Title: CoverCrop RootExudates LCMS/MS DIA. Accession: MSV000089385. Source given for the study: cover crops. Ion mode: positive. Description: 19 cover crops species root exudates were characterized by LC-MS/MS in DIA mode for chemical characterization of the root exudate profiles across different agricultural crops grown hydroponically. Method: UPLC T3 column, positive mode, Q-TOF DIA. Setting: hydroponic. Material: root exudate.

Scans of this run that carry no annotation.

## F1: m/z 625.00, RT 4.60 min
medium [5-20%] | 84.9597 / 91.0543 / 119.0494 / 201.0467 / 279.0936 / 296.1465 / 351.1774 / 509.2907
tall [20-100%] | 107.0490 / 112.1124 / 114.0916 / 149.0235 / 186.0917 / 213.0913 / 214.0903 / 225.0904 / 311.1831 / 350.2411 / 391.2298 / 449.3078 / 465.2668 / 466.2707 / 479.2451 / 495.2772 / 523.2708 / 588.4090 / 589.4127 / 621.3826

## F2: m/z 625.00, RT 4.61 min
medium [5-20%] | 84.9596 / 91.0544 / 112.1126 / 114.0917 / 119.0498 / 149.0234 / 200.0705 / 201.0470 / 214.0909 / 225.0904 / 311.1830 / 331.1337 / 350.2412 / 351.1782 / 449.3061
tall [20-100%] | 107.0493 / 186.0913 / 213.0912 / 391.2296 / 465.2664 / 466.2712 / 479.2460 / 495.2773 / 509.2913 / 523.2729 / 588.4095 / 589.4124 / 621.3821

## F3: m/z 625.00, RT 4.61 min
medium [5-20%] | 84.9600 / 91.0546 / 112.1122 / 114.0918 / 133.0867 / 149.0233 / 200.0710 / 201.0476 / 214.0907 / 225.0908 / 305.1000 / 311.1827 / 331.1335 / 336.1671 / 350.2405 / 509.2912 / 523.2726 / 589.4117
tall [20-100%] | 107.0492 / 186.0913 / 213.0911 / 391.2295 / 465.2668 / 466.2711 / 479.2464 / 495.2766 / 588.4080 / 621.3823

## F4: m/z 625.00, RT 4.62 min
medium [5-20%] | 84.9595 / 91.0541 / 112.1121 / 114.0912 / 133.0853 / 186.0912 / 214.0914 / 225.0906 / 279.0948 / 305.0998 / 311.1840 / 336.1630 / 350.2415 / 496.2821 / 509.2914 / 523.2720 / 589.4128
tall [20-100%] | 107.0491 / 149.0236 / 200.0705 / 213.0911 / 391.2296 / 465.2660 / 466.2711 / 479.2454 / 495.2771 / 588.4084 / 621.3826

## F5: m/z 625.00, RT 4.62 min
medium [5-20%] | 84.9597 / 114.0916 / 124.0760 / 133.0862 / 186.0923 / 214.0929 / 311.1821 / 336.1611 / 350.2410 / 436.2775 / 448.2782 / 466.2701 / 496.2799 / 589.4117 / 622.3856
tall [20-100%] | 107.0491 / 112.1123 / 149.0234 / 200.0706 / 213.0909 / 305.1000 / 391.2294 / 465.2657 / 479.2454 / 495.2764 / 523.2721 / 588.4085 / 621.3822

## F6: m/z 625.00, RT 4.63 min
medium [5-20%] | 84.9601 / 91.0540 / 112.1122 / 114.0916 / 124.0761 / 133.0860 / 152.0621 / 201.0478 / 214.0935 / 225.0916 / 269.0813 / 336.1599 / 448.2791 / 466.2705 / 589.4119 / 622.3863
tall [20-100%] | 107.0493 / 149.0235 / 200.0710 / 213.0911 / 305.0999 / 391.2300 / 465.2660 / 479.2457 / 495.2762 / 523.2714 / 588.4085 / 621.3823

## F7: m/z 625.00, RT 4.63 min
medium [5-20%] | 84.9597 / 89.0604 / 91.0549 / 112.1123 / 114.0913 / 124.0760 / 152.0625 / 156.0811 / 214.0941 / 269.0808 / 336.1599 / 448.2784 / 466.2714 / 523.2722 / 589.4124 / 622.3866
tall [20-100%] | 107.0492 / 133.0862 / 149.0235 / 200.0707 / 213.0912 / 305.1005 / 391.2299 / 465.2668 / 479.2462 / 495.2775 / 588.4087 / 621.3827

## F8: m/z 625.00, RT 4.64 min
medium [5-20%] | 89.0598 / 112.1123 / 124.0760 / 152.0622 / 165.0695 / 214.0938 / 269.0811 / 336.1597 / 448.2787 / 466.2704 / 481.2567 / 495.2767 / 523.2723 / 525.2872 / 556.2182 / 589.4125 / 622.3849
tall [20-100%] | 107.0493 / 133.0860 / 149.0232 / 200.0709 / 213.0911 / 305.1002 / 391.2298 / 465.2669 / 479.2460 / 588.4096 / 621.3829

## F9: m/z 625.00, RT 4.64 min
medium [5-20%] | 89.0598 / 112.1121 / 119.0495 / 124.0759 / 152.0622 / 156.0822 / 165.0700 / 177.1115 / 214.0947 / 269.0808 / 336.1591 / 466.2715 / 481.2581 / 525.2877 / 556.2181 / 589.4116 / 622.3859
tall [20-100%] | 107.0494 / 133.0861 / 149.0236 / 200.0707 / 213.0910 / 305.1000 / 391.2300 / 465.2665 / 479.2459 / 588.4094 / 621.3828

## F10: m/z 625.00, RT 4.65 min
medium [5-20%] | 89.0597 / 112.1120 / 119.0496 / 124.0761 / 152.0623 / 165.0704 / 177.1118 / 185.0971 / 214.0948 / 269.0814 / 305.1001 / 336.1594 / 340.1777 / 466.2703 / 481.2582 / 525.2882 / 556.2176 / 588.4082 / 622.3860
tall [20-100%] | 107.0493 / 133.0860 / 149.0233 / 200.0709 / 213.0911 / 391.2301 / 465.2664 / 479.2455 / 621.3835

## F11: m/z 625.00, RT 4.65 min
medium [5-20%] | 89.0599 / 112.1123 / 119.0494 / 124.0759 / 133.0860 / 152.0619 / 165.0699 / 177.1115 / 185.0966 / 200.0707 / 214.0941 / 269.0815 / 305.0995 / 317.1933 / 336.1588 / 466.2708 / 479.2459 / 481.2581 / 525.2873 / 556.2175 / 588.4092 / 622.3866
tall [20-100%] | 107.0493 / 149.0235 / 213.0910 / 391.2298 / 465.2667 / 621.3832

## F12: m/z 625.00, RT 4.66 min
medium [5-20%] | 89.0597 / 112.1123 / 119.0497 / 124.0758 / 133.0859 / 152.0624 / 165.0698 / 167.0850 / 185.0966 / 195.0807 / 200.0709 / 214.0943 / 269.0818 / 305.0999 / 317.1936 / 336.1593 / 466.2712 / 479.2460 / 481.2603 / 525.2881 / 556.2174 / 588.4101
tall [20-100%] | 107.0493 / 149.0236 / 213.0913 / 391.2302 / 465.2670 / 621.3837
